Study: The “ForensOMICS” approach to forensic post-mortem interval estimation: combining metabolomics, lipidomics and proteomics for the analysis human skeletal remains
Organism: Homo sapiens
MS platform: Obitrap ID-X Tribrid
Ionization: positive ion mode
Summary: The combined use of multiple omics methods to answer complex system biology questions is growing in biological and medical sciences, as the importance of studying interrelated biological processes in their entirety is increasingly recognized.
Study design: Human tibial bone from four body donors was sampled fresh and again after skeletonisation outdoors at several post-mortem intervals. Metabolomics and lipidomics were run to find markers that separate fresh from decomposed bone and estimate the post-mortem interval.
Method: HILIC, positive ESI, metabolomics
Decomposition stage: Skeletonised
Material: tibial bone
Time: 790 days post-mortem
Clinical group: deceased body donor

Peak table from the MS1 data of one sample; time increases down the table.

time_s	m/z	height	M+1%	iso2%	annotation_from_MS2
404	120.1014	3.8e5	-	-	C5H14NO2+
407	712.3275	3.6e5	39	8
407	549.2648	7.9e5	35	9	C25H37N6O8+
408	137.0703	2.7e6	8	-	C7H9N2O+
410	493.2278	3.0e6	26	5
414	130.1584	1.3e6	-	-
416	130.1584	9.0e5	-	-
417	145.0965	4.0e5	12	-	C6H13N2O2+
419	112.0500	4.1e5	-	-	Cytosine, C4H5N3O [M+H]+
422	132.1125	3.1e5	-	-
425	330.1647	4.5e5	19	-	C14H24N3O6+
427	115.0860	3.2e5	-	-	C5H11N2O+
429	130.1584	7.0e5	-	-
433	130.1584	8.3e5	-	-
437	303.8825	7.6e5	7	-
437	184.9847	3.3e5	-	-
438	118.0969	9.5e5	5	-	C4H12N3O+
438	471.7942	9.1e5	11	3
438	492.8149	3.3e5	-	-
439	494.8102	1.8e6	14	5
439	453.7838	4.9e5	17	-
439	470.8102	3.6e5	17	-
441	116.0812	2.4e6	5	-	C4H10N3O+
441	550.2487	9.6e5	28	6	C25H36N5O9+
441	130.1584	7.1e5	-	-
441	141.0765	3.7e5	7	-
444	329.1484	4.2e5	18	-
449	146.0919	1.6e6	5	-	C5H12N3O2+
451	159.1235	7.0e5	6	-	C6H15N4O+
452	215.1382	5.2e5	11	-
452	130.1585	6.6e5	-	-
455	713.3117	4.9e5	39	11
459	115.0860	3.4e5	-	-
460	130.1585	5.8e5	-	-
460	185.1277	3.3e5	9	-	C9H17N2O2+
462	406.1688	3.1e5	24	-
463	313.1495	1.2e6	13	-	C13H21N4O5+
463	384.1871	1.1e6	17	2
463	358.2075	5.2e5	14	-
463	152.0561	4.7e5	6	-	guanine, C5H5N5O [M+H]+
463	371.2032	3.5e5	15	-
463	429.2444	3.2e5	14	-
464	550.2489	1.9e6	28	6	C25H36N5O9+
478	159.1235	2.1e6	7	-	C6H15N4O+
480	130.1585	6.6e5	-	-
480	145.0966	6.2e5	7	-
485	130.1585	6.2e5	-	-
486	132.1013	3.2e5	-	-
487	128.0813	7.0e5	5	-	C5H10N3O+
487	254.1601	3.4e5	11	-	C11H20N5O2+
488	145.1078	5.6e6	6	-
493	242.1490	6.4e5	12	-
494	172.1437	3.4e5	-	-
499	186.1230	4.1e5	-	-	C8H16N3O2+
500	286.1750	3.5e5	12	-
501	725.5186	3.6e5	-	-
501	476.3053	3.4e5	19	-
501	747.5316	3.1e5	35	-
502	144.1013	2.8e7	0	-
502	145.1045	2.2e6	2	-
505	176.1386	3.6e5	-	-
506	118.0857	1.1e8	0	-
506	119.0889	5.9e6	2	-
506	257.1462	3.0e6	10	-
506	235.1643	2.6e6	9	-
506	140.0676	1.5e6	5	-
506	441.2083	4.3e5	14	-
509	118.0857	3.1e7	-	-
519	162.1119	2.1e7	8	-	C7H16NO3+
522	241.1537	6.5e5	14	-	C12H21N2O3+
531	118.0857	6.5e5	-	-
533	272.1594	3.3e5	14	-
537	216.1448	4.2e5	8	-
537	158.9635	1.3e6	2	-
537	770.8485	1.1e6	12	3
537	872.8292	3.9e5	12	-
537	804.8422	3.2e5	15	-
538	226.9507	5.3e6	4	1
538	430.9128	2.3e6	7	3
538	566.8868	1.5e6	10	4
538	362.9256	1.4e6	7	-
538	634.8741	1.1e6	11	5
538	702.8614	1.1e6	12	-
538	838.8355	9.8e5	14	4
538	906.8228	8.4e5	17	4
538	940.8167	3.6e5	16	-
539	498.9000	1.5e6	9	3
539	974.8103	6.8e5	18	-
545	118.0857	5.4e5	-	-
545	130.1585	3.8e5	-	-
546	133.1330	4.2e5	9	-	C6H17N2O+
548	202.1291	9.3e5	7	-	C7H16N5O2+
549	116.0701	1.2e6	5	-
551	118.0857	5.8e5	-	-
551	243.1442	3.3e5	9	-	C10H19N4O3+
551	265.1261	3.2e5	8	-
555	205.0675	5.9e5	7	-
555	264.1309	3.0e5	12	-
559	187.1070	4.7e5	9	-	C8H15N2O3+
561	118.0857	4.2e5	-	-
569	286.1863	4.1e5	12	-	C12H24N5O3+
571	226.9507	7.6e5	-	-
573	143.0810	1.4e6	6	-
573	236.1484	4.9e5	10	-	C10H22NO5+
578	265.1262	5.5e5	12	-
585	118.0857	3.3e5	-	-
585	130.1585	3.2e5	-	-
586	173.0914	3.6e6	7	-	C7H13N2O3+
589	244.1283	4.7e5	9	-	C10H18N3O4+
606	126.0545	3.6e5	-	-
609	126.0545	4.0e5	-	-
611	159.0758	3.2e6	7	1	5-hydroxyectoine, C6H10N2O3 [M+H]+
611	181.0577	3.9e5	6	-
611	130.1585	3.4e5	-	-
611	189.1339	4.9e5	4	-	C7H17N4O2+
614	173.0914	4.3e5	8	-	C7H13N2O3+
616	118.0857	4.2e5	-	-
616	130.1585	3.7e5	-	-
627	126.0545	4.2e5	-	-
628	118.0859	3.1e5	-	-
639	130.1585	3.3e5	-	-
644	198.1230	7.5e5	9	-
645	285.2023	3.3e5	11	-	C12H25N6O2+
647	126.0545	4.5e5	-	-
652	126.0544	4.9e5	-	-
658	126.0545	5.6e5	-	-
664	126.0545	4.6e5	-	-
666	125.9858	3.2e5	-	-
669	126.0545	5.3e5	-	-
674	188.1500	3.5e5	7	-	C7H18N5O+
679	126.0545	5.1e5	-	-
685	126.0545	5.5e5	-	-
689	126.0545	7.2e5	-	-
691	130.1585	3.6e5	-	-
696	130.1585	3.9e5	-	-
702	126.0545	6.4e5	-	-
706	130.1585	3.2e5	-	-
709	118.0857	3.2e5	-	-
712	126.0545	7.7e5	-	-
716	130.1585	3.5e5	-	-
717	126.0545	6.7e5	-	-
720	118.0858	3.3e5	-	-
729	125.9857	3.7e5	-	-
741	125.9857	4.0e5	-	-
755	118.0858	3.2e5	-	-
760	126.0547	7.3e5	-	-
766	125.9857	3.4e5	-	-
766	118.0857	3.0e5	-	-
773	130.1585	3.0e5	-	-
779	151.0347	4.1e5	4	16
780	125.9857	4.8e5	-	-
791	125.9858	4.1e5	-	-
796	126.0545	1.1e6	-	-
799	125.9858	5.6e5	-	-
804	125.9858	6.9e5	-	-
810	141.9580	3.3e5	-	-
813	125.9857	9.7e5	-	-
823	214.9168	6.5e5	-	-
823	255.9431	6.2e5	-	-
823	232.9272	4.8e5	-	-
825	125.9858	4.5e6	-	-
825	167.0122	9.3e5	-	-
827	143.9962	1.2e6	3	-
832	282.9039	4.1e5	7	-
851	125.9861	1.9e6	-	-
868	124.0865	4.1e5	6	-
